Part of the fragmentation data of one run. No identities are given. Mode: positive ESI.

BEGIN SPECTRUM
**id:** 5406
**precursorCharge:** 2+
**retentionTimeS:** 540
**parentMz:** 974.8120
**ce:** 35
#Peak m/z, I
158.964, 233
173.456, 99
173.466, 30
226.951, 999
294.938, 56
362.926, 413
430.879, 15
430.913, 603
430.948, 16
498.900, 211
566.886, 316
634.874, 165
702.861, 140
770.848, 71
838.835, 65
906.820, 41
974.811, 37
1042.794, 22
1110.778, 14
1491.873, 11
END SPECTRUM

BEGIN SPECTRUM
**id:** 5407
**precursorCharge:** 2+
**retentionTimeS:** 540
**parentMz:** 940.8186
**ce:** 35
#Peak m/z, I
156.822, 28
157.906, 18
158.963, 230
159.857, 18
165.449, 21
169.129, 18
170.599, 17
173.457, 39
173.464, 23
185.709, 20
211.359, 21
213.187, 26
226.951, 999
227.953, 26
260.797, 23
265.585, 21
294.938, 51
348.920, 26
362.926, 400
364.253, 23
430.913, 556
498.901, 159
566.887, 115
634.874, 152
635.882, 28
702.862, 149
770.848, 125
838.836, 196
906.826, 60
974.807, 99
1042.800, 41
1110.786, 48
1754.007, 42
END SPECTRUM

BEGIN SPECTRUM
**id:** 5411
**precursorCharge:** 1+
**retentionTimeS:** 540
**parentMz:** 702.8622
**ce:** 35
#Peak m/z, I
90.977, 432
158.965, 389
226.953, 999
294.941, 77
362.929, 400
430.917, 200
498.904, 27
517.992, 11
END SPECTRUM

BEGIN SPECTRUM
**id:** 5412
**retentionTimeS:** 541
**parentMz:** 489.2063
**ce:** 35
#Peak m/z, I
71.972, 107
90.976, 201
158.963, 136
216.922, 364
226.950, 213
232.203, 126
294.024, 100
355.810, 105
390.172, 112
417.673, 105
489.206, 999
END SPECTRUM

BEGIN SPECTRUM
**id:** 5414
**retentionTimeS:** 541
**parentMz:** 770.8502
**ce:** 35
#Peak m/z, I
90.976, 247
158.964, 370
226.951, 999
294.938, 43
362.926, 392
430.913, 306
430.947, 10
498.900, 48
566.885, 24
634.875, 14
679.922, 11
END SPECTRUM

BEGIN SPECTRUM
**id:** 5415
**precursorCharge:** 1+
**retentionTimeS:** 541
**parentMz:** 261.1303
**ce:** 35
#Peak m/z, I
56.914, 197
70.032, 168
77.073, 162
81.000, 164
144.882, 173
190.012, 221
261.130, 999
END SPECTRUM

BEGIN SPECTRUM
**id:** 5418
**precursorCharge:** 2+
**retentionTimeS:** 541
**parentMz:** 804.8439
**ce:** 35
#Peak m/z, I
138.744, 43
139.188, 46
147.332, 77
147.342, 78
147.350, 101
147.359, 126
147.370, 55
147.378, 88
147.387, 64
158.964, 310
167.747, 49
173.459, 157
177.010, 49
189.262, 53
196.171, 56
208.028, 50
226.951, 999
235.242, 54
243.664, 59
290.196, 67
294.938, 55
329.930, 73
362.926, 392
392.730, 65
408.555, 60
419.599, 66
430.913, 387
471.572, 63
498.900, 113
566.887, 111
634.876, 106
702.864, 104
770.850, 148
920.026, 67
1166.490, 78
END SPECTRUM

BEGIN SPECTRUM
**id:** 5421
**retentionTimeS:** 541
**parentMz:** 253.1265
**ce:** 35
#Peak m/z, I
98.984, 265
103.003, 148
114.902, 145
162.155, 137
203.145, 158
249.767, 144
253.127, 999
END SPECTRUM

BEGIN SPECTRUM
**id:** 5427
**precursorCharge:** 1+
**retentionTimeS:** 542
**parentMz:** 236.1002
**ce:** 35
#Peak m/z, I
54.589, 262
60.481, 298
66.948, 280
75.220, 290
91.871, 321
94.322, 239
118.366, 253
123.380, 260
124.583, 266
173.456, 999
232.944, 270
END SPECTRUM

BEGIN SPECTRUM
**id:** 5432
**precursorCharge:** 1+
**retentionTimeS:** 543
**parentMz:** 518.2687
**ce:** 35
#Peak m/z, I
108.066, 65
327.699, 83
518.271, 999
END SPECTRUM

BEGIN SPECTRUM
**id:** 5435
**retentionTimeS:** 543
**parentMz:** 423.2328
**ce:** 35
#Peak m/z, I
86.000, 83
133.010, 99
169.883, 90
210.797, 92
278.964, 69
283.080, 83
366.652, 99
423.232, 999
END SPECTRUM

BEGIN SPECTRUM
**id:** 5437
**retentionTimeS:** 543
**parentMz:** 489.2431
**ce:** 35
#Peak m/z, I
80.948, 134
81.087, 114
90.976, 323
117.987, 169
126.934, 135
149.950, 110
216.923, 216
226.951, 330
246.935, 110
489.243, 999
END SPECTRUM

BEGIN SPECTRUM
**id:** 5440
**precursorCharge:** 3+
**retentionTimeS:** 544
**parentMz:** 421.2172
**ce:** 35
#Peak m/z, I
115.606, 12
117.987, 18
132.624, 12
135.505, 16
141.982, 12
150.356, 16
158.963, 25
162.251, 14
173.454, 64
173.464, 117
178.268, 17
179.363, 17
216.922, 62
226.831, 17
226.950, 43
265.126, 19
322.145, 20
325.872, 26
382.143, 21
402.682, 16
421.216, 999
END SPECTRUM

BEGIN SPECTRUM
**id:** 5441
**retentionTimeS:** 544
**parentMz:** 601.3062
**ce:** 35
#Peak m/z, I
89.059, 46
168.913, 28
206.183, 30
319.173, 47
341.015, 28
367.362, 31
376.195, 31
402.782, 27
445.217, 102
502.238, 107
530.232, 29
601.306, 999
END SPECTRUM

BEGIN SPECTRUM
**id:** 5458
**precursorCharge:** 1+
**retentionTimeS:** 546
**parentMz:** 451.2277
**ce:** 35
#Peak m/z, I
71.971, 17
110.030, 19
197.910, 19
230.752, 21
251.111, 38
265.102, 18
308.132, 55
322.936, 19
350.180, 86
407.201, 329
412.840, 18
427.844, 18
451.227, 999
END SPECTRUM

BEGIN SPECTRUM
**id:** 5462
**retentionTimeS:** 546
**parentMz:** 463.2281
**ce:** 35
#Peak m/z, I
125.908, 134
175.195, 161
265.127, 258
330.340, 156
365.141, 147
418.170, 173
443.029, 163
463.228, 999
END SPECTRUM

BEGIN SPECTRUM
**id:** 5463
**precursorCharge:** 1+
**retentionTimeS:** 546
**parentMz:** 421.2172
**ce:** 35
#Peak m/z, I
66.021, 201
77.626, 198
86.804, 189
87.132, 194
113.001, 231
120.580, 189
124.078, 201
131.445, 228
134.671, 199
173.454, 683
173.464, 999
END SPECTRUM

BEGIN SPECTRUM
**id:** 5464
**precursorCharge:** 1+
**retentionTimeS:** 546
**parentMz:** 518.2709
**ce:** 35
#Peak m/z, I
79.922, 121
190.055, 150
295.799, 137
362.399, 128
419.162, 135
467.803, 134
518.272, 999
END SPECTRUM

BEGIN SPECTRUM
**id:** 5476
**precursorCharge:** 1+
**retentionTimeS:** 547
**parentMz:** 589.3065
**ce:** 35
#Peak m/z, I
85.095, 24
97.942, 22
111.880, 30
175.142, 27
177.953, 24
197.994, 24
433.877, 32
472.556, 31
589.307, 999
END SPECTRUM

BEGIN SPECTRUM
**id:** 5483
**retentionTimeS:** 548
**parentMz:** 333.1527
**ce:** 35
#Peak m/z, I
70.065, 275
84.115, 250
104.892, 215
315.142, 298
322.100, 251
333.153, 999
END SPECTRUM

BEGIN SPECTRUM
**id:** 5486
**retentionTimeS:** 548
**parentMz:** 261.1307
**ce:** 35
#Peak m/z, I
70.065, 751
94.095, 298
98.997, 314
143.002, 505
182.852, 319
199.080, 312
231.744, 287
261.130, 999
END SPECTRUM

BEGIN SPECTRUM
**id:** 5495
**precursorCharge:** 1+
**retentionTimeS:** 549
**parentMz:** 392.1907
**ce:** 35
#Peak m/z, I
70.921, 12
73.943, 12
82.044, 13
175.111, 13
182.810, 13
222.120, 24
247.730, 14
265.926, 13
279.142, 15
313.725, 13
333.153, 43
392.190, 999
END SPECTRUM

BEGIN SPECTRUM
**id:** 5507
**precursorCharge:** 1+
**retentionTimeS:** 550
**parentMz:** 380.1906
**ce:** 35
#Peak m/z, I
75.107, 34
89.060, 55
279.142, 643
336.164, 138
380.191, 999
END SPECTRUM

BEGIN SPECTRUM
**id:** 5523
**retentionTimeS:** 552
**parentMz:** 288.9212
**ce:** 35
#Peak m/z, I
57.070, 333
62.042, 351
64.888, 262
90.976, 992
91.990, 286
103.122, 299
112.047, 290
158.114, 285
171.137, 999
217.252, 303
220.934, 404
223.137, 321
END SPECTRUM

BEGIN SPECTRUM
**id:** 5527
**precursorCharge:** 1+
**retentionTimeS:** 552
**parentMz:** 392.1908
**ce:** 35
#Peak m/z, I
120.080, 29
132.127, 19
154.092, 21
174.093, 22
216.787, 22
222.120, 30
305.988, 20
328.084, 20
333.152, 74
392.190, 999
END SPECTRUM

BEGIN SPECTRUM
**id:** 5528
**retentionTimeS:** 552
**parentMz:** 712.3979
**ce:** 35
#Peak m/z, I
89.060, 80
155.082, 70
169.134, 201
197.128, 72
226.156, 102
254.151, 78
268.166, 66
361.796, 62
442.231, 86
453.247, 73
495.296, 80
538.341, 79
566.334, 202
619.695, 68
712.404, 999
END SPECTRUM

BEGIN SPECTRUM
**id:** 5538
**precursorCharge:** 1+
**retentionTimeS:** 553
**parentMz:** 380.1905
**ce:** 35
#Peak m/z, I
113.000, 84
125.914, 78
156.076, 149
279.142, 619
334.302, 90
336.163, 106
380.190, 999
END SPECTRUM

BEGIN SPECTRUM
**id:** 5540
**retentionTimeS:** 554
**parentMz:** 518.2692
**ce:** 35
#Peak m/z, I
144.964, 211
506.610, 203
518.269, 999
END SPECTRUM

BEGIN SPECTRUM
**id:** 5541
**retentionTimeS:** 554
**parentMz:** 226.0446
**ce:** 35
#Peak m/z, I
184.903, 371
214.830, 350
219.825, 421
226.045, 999
END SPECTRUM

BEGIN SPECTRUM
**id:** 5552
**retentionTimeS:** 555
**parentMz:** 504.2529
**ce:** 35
#Peak m/z, I
277.127, 62
355.087, 56
393.103, 73
445.217, 112
504.254, 999
END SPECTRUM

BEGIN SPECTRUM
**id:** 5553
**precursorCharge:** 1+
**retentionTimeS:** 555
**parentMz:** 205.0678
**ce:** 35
#Peak m/z, I
97.919, 79
149.894, 90
154.904, 98
205.068, 999
END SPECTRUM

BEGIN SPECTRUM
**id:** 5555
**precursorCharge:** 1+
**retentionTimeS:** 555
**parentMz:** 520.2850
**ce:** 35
#Peak m/z, I
89.059, 222
119.094, 61
132.838, 56
133.085, 88
252.179, 65
265.125, 86
278.259, 60
378.211, 185
400.045, 59
431.434, 66
503.303, 65
509.046, 75
520.284, 999
END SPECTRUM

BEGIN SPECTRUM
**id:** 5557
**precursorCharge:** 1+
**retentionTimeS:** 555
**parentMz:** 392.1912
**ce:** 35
#Peak m/z, I
119.118, 147
127.004, 152
128.134, 128
132.960, 166
173.091, 159
250.032, 156
392.192, 999
END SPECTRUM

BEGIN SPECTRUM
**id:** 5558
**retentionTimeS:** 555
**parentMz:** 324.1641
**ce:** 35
#Peak m/z, I
74.060, 46
77.935, 24
120.080, 65
166.085, 60
189.873, 29
223.107, 40
306.153, 29
324.163, 999
END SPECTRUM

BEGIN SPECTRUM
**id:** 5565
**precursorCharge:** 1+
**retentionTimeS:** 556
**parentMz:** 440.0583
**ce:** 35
#Peak m/z, I
76.099, 98
97.077, 105
102.941, 90
110.128, 90
115.075, 205
153.932, 589
171.942, 219
179.948, 122
195.942, 214
218.768, 99
275.990, 999
344.016, 187
396.488, 92
400.120, 99
417.980, 82
440.059, 660
END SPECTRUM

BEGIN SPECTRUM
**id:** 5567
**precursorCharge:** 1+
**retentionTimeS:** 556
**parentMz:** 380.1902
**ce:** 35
#Peak m/z, I
68.020, 43
89.059, 51
195.122, 106
254.201, 43
293.158, 127
328.898, 50
336.163, 107
350.779, 46
361.129, 51
366.946, 55
380.191, 999
END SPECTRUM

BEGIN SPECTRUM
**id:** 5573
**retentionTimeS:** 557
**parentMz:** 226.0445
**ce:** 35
#Peak m/z, I
109.095, 756
110.002, 655
161.969, 818
226.044, 999
END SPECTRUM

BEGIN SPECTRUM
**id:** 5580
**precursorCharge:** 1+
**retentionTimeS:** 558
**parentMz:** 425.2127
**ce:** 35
#Peak m/z, I
70.065, 999
101.060, 510
110.949, 474
229.849, 499
373.678, 553
END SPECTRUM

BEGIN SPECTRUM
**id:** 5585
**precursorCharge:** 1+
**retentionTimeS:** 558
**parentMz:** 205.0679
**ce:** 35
#Peak m/z, I
57.703, 98
70.110, 100
70.659, 118
78.137, 98
98.661, 108
113.530, 108
120.504, 104
173.459, 999
205.068, 366
END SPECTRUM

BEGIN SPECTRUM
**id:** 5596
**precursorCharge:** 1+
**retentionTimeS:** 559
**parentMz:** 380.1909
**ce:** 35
#Peak m/z, I
168.864, 119
186.784, 112
274.345, 127
291.724, 124
293.157, 147
336.164, 161
380.191, 999
END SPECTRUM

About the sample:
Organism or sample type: Homo sapiens
Mass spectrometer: Obitrap ID-X Tribrid
Study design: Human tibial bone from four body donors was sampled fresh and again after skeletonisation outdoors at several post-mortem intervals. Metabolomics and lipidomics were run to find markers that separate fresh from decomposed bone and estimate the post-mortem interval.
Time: 790 days post-mortem
Decomposition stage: Skeletonised
Method: HILIC, positive ESI, metabolomics
Clinical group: deceased body donor
Material: tibial bone
Dataset: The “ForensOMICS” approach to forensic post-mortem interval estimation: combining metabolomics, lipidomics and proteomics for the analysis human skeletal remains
